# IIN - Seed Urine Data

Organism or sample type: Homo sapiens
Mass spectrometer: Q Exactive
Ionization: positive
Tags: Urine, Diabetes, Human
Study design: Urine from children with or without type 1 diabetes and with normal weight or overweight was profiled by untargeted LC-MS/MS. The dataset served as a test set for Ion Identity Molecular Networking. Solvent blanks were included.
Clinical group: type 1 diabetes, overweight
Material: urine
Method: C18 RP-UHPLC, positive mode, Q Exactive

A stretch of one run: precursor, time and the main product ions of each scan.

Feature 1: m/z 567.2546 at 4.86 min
strong (>30%): 267.1741 285.1844 331.1904
medium (5-30%): 215.1062 225.1276 286.1900 461.2177
weak (<5%): 85.0288 114.0657 165.0929 197.0966 243.1408 332.1938 355.2618 392.2632

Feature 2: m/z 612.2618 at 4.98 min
strong (>30%): 454.2621 472.2738 552.2300
medium (5-30%): 229.9639 428.2847 455.2654 473.2737 490.2842 514.2938 570.2440
weak (<5%): 81.0696 109.1013 147.1167 162.1120 211.9539 241.1950 247.9748 446.2970 454.3214 553.2317 612.2596

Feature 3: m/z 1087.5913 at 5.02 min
strong (>30%): 416.3164
medium (5-30%): 76.0395 323.2726 341.2834 417.3206
weak (<5%): 85.0650 135.1171 159.1168 187.9618 213.1627 216.7469 512.1811 618.7313 878.8716 1029.2665

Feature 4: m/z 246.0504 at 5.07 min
strong (>30%): 144.9920 163.0026
medium (5-30%): 84.9597 98.9864 101.9862 102.9703 116.9972 135.0075 181.0130 205.0247
weak (<5%): 84.0446 91.0544 119.9966 120.0810 120.9806 129.0657 136.0755 177.0300 186.0186

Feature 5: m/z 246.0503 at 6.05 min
strong (>30%): 144.9920 163.0026
medium (5-30%): 84.9597 98.9864 101.9865 102.9702 116.9971 135.0075 181.0131 186.0188 205.0240
weak (<5%): 56.9652 61.0401 91.0541 119.9968 120.9807 129.0662 136.9855 177.0290 177.9669 180.9756

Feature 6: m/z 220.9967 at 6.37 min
strong (>30%): 105.0335
medium (5-30%): 89.9636 90.0548 131.9855 132.9695 135.0075 149.9958 150.9799 156.9692 160.9647 178.9746 180.0650 181.0717 193.0015
weak (<5%): 84.0808 88.0391 90.9477 91.0545 95.0491 114.9589 116.9744 116.9972 125.0959 130.0501 131.9731 134.9850 138.9586 148.9883 148.9990 149.9716 155.9338 174.9920 175.9757 179.9842 184.0961 202.1071

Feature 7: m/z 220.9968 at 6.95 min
strong (>30%): 105.0335
medium (5-30%): 89.9638 90.0549 131.9855 132.9694 149.9961 150.9799 155.9338 156.9695 160.9644 180.0653 181.0719 193.0017
weak (<5%): 72.9373 84.0808 88.0393 90.9474 95.0493 106.0366 116.9742 116.9971 130.0495 134.9856 135.0080 138.9587 157.9631 161.1318 166.9993 174.9785 174.9916 175.9753 177.9649 178.9744 184.0972 194.0938 202.1080

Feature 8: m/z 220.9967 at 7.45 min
strong (>30%): 105.0334
medium (5-30%): 90.0550 132.9694 149.9960 155.9333 156.9697 180.0654 181.0717
weak (<5%): 84.0809 88.0392 89.9634 95.0489 113.9636 115.9767 116.9973 125.0961 130.0497 131.9737 131.9851 135.0072 137.9228 138.9589 149.9840 150.9803 153.9804 155.9728 157.9316 160.9641 173.9445 178.9748 180.1133 184.0970 193.0022 202.1073

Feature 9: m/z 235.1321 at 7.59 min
strong (>30%): 152.9353 170.9460
medium (5-30%): 91.9640 98.9866 116.9969 135.0076 152.9732 159.0188 170.9837 177.0296 188.9568 193.9626
weak (<5%): 60.9827 82.9438 83.0218 83.8831 84.0804 160.0749 171.9451 194.9948

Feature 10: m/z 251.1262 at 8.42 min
strong (>30%): 80.9481 211.1079
medium (5-30%): 167.9495 168.9456 207.1282 209.1173
weak (<5%): 51.0459 62.9860 85.0644 137.0699 240.9625

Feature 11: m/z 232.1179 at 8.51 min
strong (>30%): 150.9355 168.9460
medium (5-30%): 167.9496 191.9623
weak (<5%): 68.0958 123.9724 158.0811 167.9622 174.1277 185.9613 232.1171

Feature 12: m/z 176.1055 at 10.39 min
strong (>30%): 136.0480
medium (5-30%): 82.0526 91.9296 131.0692 134.0713 135.0789 176.1052
weak (<5%): 50.0044 56.9617

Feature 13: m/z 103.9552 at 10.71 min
strong (>30%): 58.0656
medium (5-30%): 61.0401 62.0434
weak (<5%): 59.0608 62.0369 62.9294 86.0603 95.0490

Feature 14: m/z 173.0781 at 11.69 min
strong (>30%): 173.0783
weak (<5%): 130.0609 167.9483

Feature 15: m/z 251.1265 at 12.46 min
strong (>30%): 150.9354 168.9460
medium (5-30%): 193.0023 208.9539 209.1169 210.9677 211.1072
weak (<5%): 56.9260 61.0400 74.9754 78.0177 81.0338 85.8641 111.0440 114.0662 132.9693 149.0959 163.0029 164.8373 167.9493 174.9921 186.9551 191.1064 191.9829 193.0870 205.1223 209.0108 215.0819 251.1261

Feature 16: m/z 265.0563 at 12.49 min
strong (>30%): 144.9919 163.0025
medium (5-30%): 61.0400 84.9597 98.9864 116.9970 130.0498 135.0074 177.9669 181.0132 195.9776 205.0244 210.0044
weak (<5%): 84.0444 90.9477 91.0542 101.9861 102.9702 106.9663 119.9968 120.9810 124.9769 129.0657 134.9613 136.0757 148.9883 149.9721 151.0753 152.9718 166.9988 177.0299 186.0182 191.9937 194.9938 205.9625 221.9721
